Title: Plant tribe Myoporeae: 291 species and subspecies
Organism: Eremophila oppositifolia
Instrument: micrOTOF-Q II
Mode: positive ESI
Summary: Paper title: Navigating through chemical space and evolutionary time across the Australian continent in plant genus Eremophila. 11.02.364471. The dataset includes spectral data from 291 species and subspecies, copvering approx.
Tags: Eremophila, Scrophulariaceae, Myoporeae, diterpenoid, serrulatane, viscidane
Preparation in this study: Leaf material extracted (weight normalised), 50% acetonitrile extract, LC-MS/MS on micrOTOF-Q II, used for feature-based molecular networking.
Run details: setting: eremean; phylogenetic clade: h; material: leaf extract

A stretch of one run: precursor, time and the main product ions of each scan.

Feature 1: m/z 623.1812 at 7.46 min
71.048 <30> 85.029 <47> 129.055 <61>
147.067 <14> 177.053 <19> 209.091 <12>
315.085 <999> 316.094 <150> 317.093 <23>
477.137 <615> 478.140 <145> 479.151 <18>
569.697 <14>

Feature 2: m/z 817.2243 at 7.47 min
163.051 <61> 177.055 <999> 178.057 <133>
195.065 <81> 321.099 <61> 325.101 <56>
339.117 <228> 340.115 <45> 340.181 <46>
515.252 <45>

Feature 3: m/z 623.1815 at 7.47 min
71.047 <22> 85.028 <65> 86.034 <21>
101.058 <20> 129.051 <41> 131.059 <15>
155.088 <16> 177.059 <20> 315.087 <999>
316.089 <223> 317.090 <40> 339.107 <17>
477.139 <712> 477.331 <29> 478.142 <198>
479.153 <45>

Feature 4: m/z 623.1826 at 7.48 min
71.047 <23> 72.047 <13> 85.028 <47>
129.054 <49> 147.066 <19> 163.032 <11>
177.050 <21> 268.291 <15> 315.086 <999>
315.239 <21> 316.091 <132> 317.097 <49>
339.105 <15> 477.137 <549> 478.139 <197>
479.149 <33> 623.191 <32>

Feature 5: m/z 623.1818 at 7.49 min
71.051 <29> 85.028 <43> 129.054 <48>
147.063 <26> 177.056 <28> 277.173 <19>
315.085 <999> 315.251 <20> 316.088 <235>
317.097 <23> 339.095 <23> 442.002 <15>
477.139 <544> 478.143 <133> 479.136 <32>

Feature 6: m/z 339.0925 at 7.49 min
69.032 <97> 71.083 <53> 81.032 <121>
97.024 <50> 117.033 <64> 117.076 <57>
137.057 <71> 145.030 <360> 146.032 <118>
177.054 <999> 178.064 <142> 307.284 <52>

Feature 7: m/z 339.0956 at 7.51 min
81.034 <62> 85.028 <72> 89.036 <38>
109.027 <83> 129.033 <37> 141.088 <32>
145.028 <417> 149.063 <46> 177.056 <999>
177.107 <49> 178.060 <118> 321.138 <37>

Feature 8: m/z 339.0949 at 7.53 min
81.032 <125> 89.037 <36> 99.045 <35>
109.025 <43> 137.062 <64> 145.029 <386>
146.028 <54> 177.055 <999> 178.057 <83>
279.091 <59>

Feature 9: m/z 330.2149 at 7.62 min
71.013 <41> 81.069 <39> 93.068 <30>
103.053 <143> 119.084 <31> 131.049 <999>
132.052 <97> 133.101 <36> 147.113 <30>
173.128 <35> 175.150 <48> 183.022 <30>
189.169 <36> 217.159 <66> 235.171 <240>
236.178 <30> 253.181 <197> 254.181 <41>

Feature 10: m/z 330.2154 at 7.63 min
71.015 <32> 91.050 <30> 103.054 <142>
105.071 <23> 119.086 <41> 121.103 <22>
131.049 <999> 132.054 <54> 165.006 <21>
175.149 <35> 189.165 <64> 190.178 <23>
199.146 <26> 217.157 <93> 235.168 <245>
236.173 <49> 253.180 <283> 254.182 <49>

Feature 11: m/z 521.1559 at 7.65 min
69.031 <84> 81.034 <56> 85.027 <109>
97.027 <65> 103.054 <53> 109.026 <95>
127.042 <109> 131.048 <999> 132.056 <64>
137.064 <59> 147.041 <65> 165.051 <134>
173.054 <64> 177.056 <427> 321.118 <74>
346.147 <53>

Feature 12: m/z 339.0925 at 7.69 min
81.036 <77> 97.028 <45> 145.030 <375>
146.031 <58> 177.053 <999> 178.057 <166>
321.105 <40>

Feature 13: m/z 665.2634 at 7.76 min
97.028 <368> 138.035 <55> 147.043 <397>
148.048 <54> 149.100 <49> 159.083 <62>
163.046 <60> 167.034 <335> 177.056 <68>
207.138 <313> 215.064 <77> 225.146 <91>
243.087 <59> 261.076 <999> 262.080 <206>
279.090 <378> 280.087 <67> 341.183 <53>

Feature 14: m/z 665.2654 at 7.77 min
97.028 <388> 98.033 <50> 147.044 <396>
148.047 <77> 149.091 <63> 159.084 <50>
167.034 <374> 171.083 <50> 177.056 <56>
197.055 <47> 207.146 <321> 215.066 <107>
243.066 <141> 261.074 <999> 262.076 <166>
263.073 <44> 279.084 <328> 280.089 <63>

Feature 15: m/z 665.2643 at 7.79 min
97.028 <451> 98.033 <33> 147.043 <439>
148.053 <34> 159.078 <33> 167.037 <409>
177.061 <44> 207.139 <257> 208.142 <91>
215.068 <90> 227.167 <35> 243.062 <97>
261.078 <999> 262.077 <133> 279.090 <363>
280.088 <45> 309.096 <40> 316.265 <30>

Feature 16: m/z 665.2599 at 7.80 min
97.030 <328> 147.044 <420> 148.049 <75>
159.104 <39> 167.032 <421> 168.036 <49>
177.052 <133> 189.126 <54> 197.056 <36>
207.139 <298> 208.129 <33> 215.067 <88>
226.153 <36> 243.063 <79> 261.074 <999>
262.074 <242> 279.086 <253> 280.086 <88>

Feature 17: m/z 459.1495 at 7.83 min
77.036 <48> 79.053 <61> 91.052 <74>
91.072 <36> 93.069 <223> 103.055 <446>
104.060 <55> 105.069 <34> 121.064 <999>
122.065 <52> 131.048 <681> 132.050 <39>
149.058 <787> 150.059 <74> 150.086 <38>
279.106 <28> 293.074 <36>

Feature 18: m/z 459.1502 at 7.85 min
71.012 <24> 79.054 <35> 81.032 <35>
85.033 <22> 88.018 <24> 91.052 <50>
93.069 <230> 99.061 <23> 103.053 <577>
104.061 <34> 121.064 <999> 122.068 <83>
131.049 <688> 132.050 <76> 149.059 <760>
150.061 <87> 279.098 <33> 297.141 <25>

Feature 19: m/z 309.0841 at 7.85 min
83.049 <60> 85.030 <82> 117.067 <33>
119.047 <37> 135.043 <72> 145.026 <82>
147.044 <150> 148.042 <42> 163.040 <999>
164.043 <110> 173.085 <30> 177.055 <50>

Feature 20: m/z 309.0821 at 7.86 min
83.049 <51> 89.040 <38> 99.042 <28>
111.044 <28> 117.034 <51> 123.045 <27>
131.085 <31> 135.046 <90> 145.025 <163>
145.054 <62> 147.043 <197> 151.120 <30>
163.039 <999> 163.094 <61> 164.041 <123>
177.054 <80> 187.087 <33> 201.164 <36>

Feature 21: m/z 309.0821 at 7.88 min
81.045 <26> 83.047 <26> 85.028 <28>
111.045 <43> 117.027 <37> 123.040 <37>
129.078 <33> 131.051 <27> 135.045 <71>
145.028 <137> 147.042 <168> 148.069 <29>
163.039 <999> 163.105 <26> 164.041 <118>
165.048 <36> 175.102 <25> 177.051 <104>

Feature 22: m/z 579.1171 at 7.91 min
85.030 <50> 109.029 <43> 127.039 <126>
145.048 <69> 159.032 <60> 177.075 <75>
331.082 <999> 332.084 <276>

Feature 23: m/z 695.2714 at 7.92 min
97.027 <180> 163.121 <63> 167.034 <673>
167.118 <43> 168.038 <44> 177.054 <781>
178.057 <112> 189.134 <48> 207.062 <46>
207.137 <161> 245.084 <91> 263.084 <52>
273.080 <87> 291.086 <999> 292.089 <156>
309.093 <321> 310.097 <96> 339.094 <63>

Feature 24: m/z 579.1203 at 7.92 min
81.031 <26> 85.028 <75> 109.025 <56>
127.036 <115> 145.050 <53> 159.028 <50>
177.052 <31> 231.052 <35> 331.081 <999>
332.080 <203> 333.077 <51> 333.252 <28>
334.082 <25>

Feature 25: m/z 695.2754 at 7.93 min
97.029 <352> 98.032 <27> 149.095 <29>
167.034 <928> 168.041 <48> 177.055 <672>
177.128 <26> 178.056 <70> 207.140 <129>
208.140 <42> 245.079 <137> 273.070 <71>
291.084 <999> 292.085 <190> 309.096 <393>
310.096 <65> 325.795 <27> 339.108 <62>

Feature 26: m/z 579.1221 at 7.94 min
71.045 <22> 85.027 <54> 99.040 <27>
109.027 <123> 127.037 <88> 145.056 <32>
159.027 <76> 177.050 <30> 231.052 <28>
331.080 <999> 332.089 <203> 333.067 <27>

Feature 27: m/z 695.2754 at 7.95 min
97.028 <271> 149.097 <20> 167.033 <704>
168.036 <89> 169.030 <19> 177.055 <743>
178.057 <106> 189.137 <32> 207.138 <203>
208.140 <43> 225.148 <26> 245.079 <74>
273.082 <53> 291.086 <999> 292.086 <135>
309.096 <349> 310.103 <40> 339.107 <26>

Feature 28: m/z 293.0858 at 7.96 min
85.027 <59> 91.052 <152> 95.100 <52>
105.066 <61> 119.051 <202> 131.047 <60>
147.044 <999> 148.045 <112> 157.099 <61>
161.099 <59> 175.110 <46> 188.156 <51>
189.161 <54> 203.149 <48> 217.149 <52>
227.061 <52> 241.201 <49> 247.070 <46>

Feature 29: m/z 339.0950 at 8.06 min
69.033 <49> 81.032 <122> 97.025 <40>
117.034 <111> 145.027 <329> 149.064 <43>
177.054 <999> 178.056 <67> 179.049 <53>
197.090 <42> 321.129 <42>

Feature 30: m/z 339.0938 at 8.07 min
73.027 <46> 81.033 <71> 85.034 <85>
89.037 <62> 99.041 <94> 109.029 <111>
117.030 <52> 121.099 <49> 127.035 <38>
143.112 <45> 145.028 <314> 177.053 <999>
178.054 <97> 195.061 <40> 321.112 <42>
